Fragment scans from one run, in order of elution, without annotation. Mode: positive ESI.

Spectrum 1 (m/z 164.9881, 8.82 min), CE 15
107.0615	48
109.9342	76
109.9451	48
122.1652	74
125.0280	100
129.1082	54
136.1154	72
155.1588	58
157.8858	50
158.1018	72

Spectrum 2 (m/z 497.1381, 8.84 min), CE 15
127.0313	10
164.9893	38
176.8749	27
180.9821	23
186.1071	13
209.0393	14
224.0620	16
268.0510	100
269.0532	13
270.0497	21

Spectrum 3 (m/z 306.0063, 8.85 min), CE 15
135.9784	100
137.0607	93
165.1027	77
176.8702	65
190.1104	60
231.9669	100
232.1300	95
241.8223	60
248.0802	74
250.9751	72

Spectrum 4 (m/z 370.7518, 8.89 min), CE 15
144.1238	2
149.0601	1
176.8759	100
178.8726	13
179.1420	2
189.1465	2
211.2124	3
267.0006	2
269.2681	1
316.2472	2

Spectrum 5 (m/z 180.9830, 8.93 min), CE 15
113.1072	100
114.0528	27
114.1097	47
137.0171	47
164.0653	53
165.1377	47

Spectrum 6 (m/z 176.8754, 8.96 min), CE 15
110.9766	78
115.1220	38
120.0783	38
125.1081	46
130.0490	58
130.9262	38
140.0326	43
159.7964	42
160.1039	33
176.8772	100

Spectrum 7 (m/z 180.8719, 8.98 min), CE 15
107.0926	32
113.1055	81
113.1113	35
122.0354	26
165.1411	100
167.1297	38

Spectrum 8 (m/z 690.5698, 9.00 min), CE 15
100.8869	16
176.8734	73
176.8779	100
178.8726	56
298.8146	16
477.0750	26
539.4965	20
590.6110	25
594.6061	14
661.4290	17

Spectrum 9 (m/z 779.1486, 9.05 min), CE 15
176.8751	40
178.8724	13
178.8771	4
346.0429	3
454.6922	9
592.5975	4
592.6109	11
594.6013	6
750.8323	4
779.1487	100

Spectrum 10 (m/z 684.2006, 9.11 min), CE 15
147.0648	27
207.0324	39
221.0840	17
281.0529	24
341.0185	100
342.0171	26
355.0675	24
429.0863	40
430.0846	20
431.0881	19

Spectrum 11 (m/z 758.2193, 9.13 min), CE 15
147.0653	36
176.8757	19
207.0312	16
221.0849	39
281.0519	100
282.0506	24
341.0173	51
342.0170	17
355.0684	13
415.0359	15

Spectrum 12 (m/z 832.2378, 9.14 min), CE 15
147.0652	32
207.0314	32
221.0846	70
266.9989	26
281.0505	100
341.0177	42
355.0697	94
356.0692	43
357.0696	24
415.0316	24

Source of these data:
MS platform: Waters SYNAPT G2-S
